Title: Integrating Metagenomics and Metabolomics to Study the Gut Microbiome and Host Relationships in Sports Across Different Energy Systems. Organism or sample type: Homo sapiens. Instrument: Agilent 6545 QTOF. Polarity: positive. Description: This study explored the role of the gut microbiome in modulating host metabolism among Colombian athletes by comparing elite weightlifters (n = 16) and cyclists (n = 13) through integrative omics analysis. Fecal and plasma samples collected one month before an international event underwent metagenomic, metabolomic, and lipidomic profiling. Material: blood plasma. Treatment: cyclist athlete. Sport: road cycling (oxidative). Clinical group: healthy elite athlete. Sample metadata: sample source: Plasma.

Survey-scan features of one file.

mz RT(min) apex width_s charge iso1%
398.234 15.42 1.6e3 9 - -
212.238 15.42 1.6e3 6 - -
326.397 15.42 1.6e3 9 - -
824.474 15.43 2.7e3 7 - -
913.530 15.45 1.6e3 17 - -
496.422 15.47 6.5e3 6 1 35
125.000 15.47 5.5e3 54 - -
825.483 15.47 4.9e3 37 1 58
741.531 15.47 4.7e3 62 - -
800.672 15.47 3.4e3 60 - -
774.638 15.47 2.6e3 10 - -
742.650 15.47 1.9e3 22 - -
848.598 15.47 1.7e3 8 - -
600.470 15.47 1.4e3 10 - -
928.479 15.48 5.5e3 50 1 76
888.516 15.48 2.2e3 26 - -
944.455 15.48 1.9e3 36 - -
452.395 15.50 6.0e3 6 - -
739.516 15.50 5.1e3 29 - -
798.631 15.50 4.3e3 6 - -
541.390 15.50 1.9e3 8 - -
716.520 15.50 1.7e3 6 - -
347.317 15.52 6.5e3 7 - -
391.344 15.52 6.4e3 5 - -
281.052 15.52 5.8e3 4 - -
554.177 15.52 5.7e3 4 - -
408.369 15.52 3.1e3 5 - -
445.120 15.52 2.9e3 17 - -
852.269 15.52 1.8e3 32 - -
912.526 15.52 1.7e3 6 - -
256.300 15.52 1.4e3 8 - -
539.430 15.53 7.3e3 6 - -
823.525 15.53 3.9e3 27 - -
540.440 15.53 2.8e3 5 - -
803.493 15.53 2.5e3 22 - -
707.587 15.53 2.0e3 29 - -
802.581 15.53 1.6e3 12 - -
948.486 15.53 1.5e3 8 - -
1078.305 15.53 1.3e3 7 - -
718.580 15.55 5.7e3 122 1 49
328.322 15.55 3.7e3 4 - -
493.389 15.55 3.5e3 15 - -
740.520 15.55 3.2e3 46 - -
262.253 15.55 2.4e3 19 - -
163.148 15.55 2.3e3 7 - -
282.222 15.55 2.2e3 4 - -
707.543 15.55 1.7e3 10 - -
872.562 15.55 1.6e3 10 - -
728.588 15.55 1.5e3 11 - -
804.672 15.55 1.5e3 8 - -
230.248 15.55 1.3e3 10 - -
332.352 15.55 1.3e3 9 - -
823.469 15.57 4.6e3 22 1 58
805.500 15.57 2.1e3 20 - -
775.571 15.57 1.9e3 7 - -
717.590 15.58 7.4e3 65 - -
468.421 15.58 5.0e3 7 - -
501.395 15.58 3.8e3 11 1 40
747.572 15.58 2.8e3 44 - -
931.493 15.58 1.5e3 23 - -
825.611 15.58 1.5e3 12 - -
184.087 15.60 4.5e3 18 - -
405.374 15.60 4.0e3 8 - -
184.099 15.60 3.1e3 108 - -
816.640 15.60 2.5e3 24 - -
475.379 15.60 2.1e3 4 - -
739.546 15.60 2.1e3 9 - -
338.378 15.60 2.0e3 6 - -
820.587 15.62 7.5e3 22 - -
845.530 15.62 6.1e3 50 - -
836.666 15.62 3.8e3 22 - -
757.669 15.62 2.7e3 11 - -
463.377 15.62 2.5e3 5 - -
223.170 15.62 2.5e3 4 - -
754.619 15.62 2.3e3 8 - -
481.389 15.62 2.0e3 5 - -
872.545 15.62 1.9e3 17 - -
775.636 15.62 1.6e3 18 - -
283.264 15.62 1.5e3 8 - -
697.526 15.62 1.5e3 11 - -
587.457 15.62 1.4e3 9 - -
828.684 15.63 4.1e3 122 - -
562.418 15.63 2.9e3 16 - -
391.357 15.63 2.6e3 8 - -
80.940 15.63 2.3e3 50 - -
898.464 15.63 1.8e3 11 - -
150.027 15.63 1.7e3 10 - -
801.618 15.63 1.7e3 13 - -
533.382 15.63 1.5e3 8 - -
117.091 15.63 1.5e3 9 - -
185.078 15.65 3.3e3 77 - -
799.603 15.65 3.2e3 44 - -
720.589 15.67 4.1e3 125 - -
730.591 15.67 3.2e3 75 - -
547.404 15.67 2.2e3 38 - -
119.085 15.68 1.9e3 14 - -
802.668 15.68 1.9e3 9 - -
279.094 15.68 1.6e3 24 - -
821.590 15.70 4.8e3 28 1 73
826.556 15.70 2.2e3 27 - -
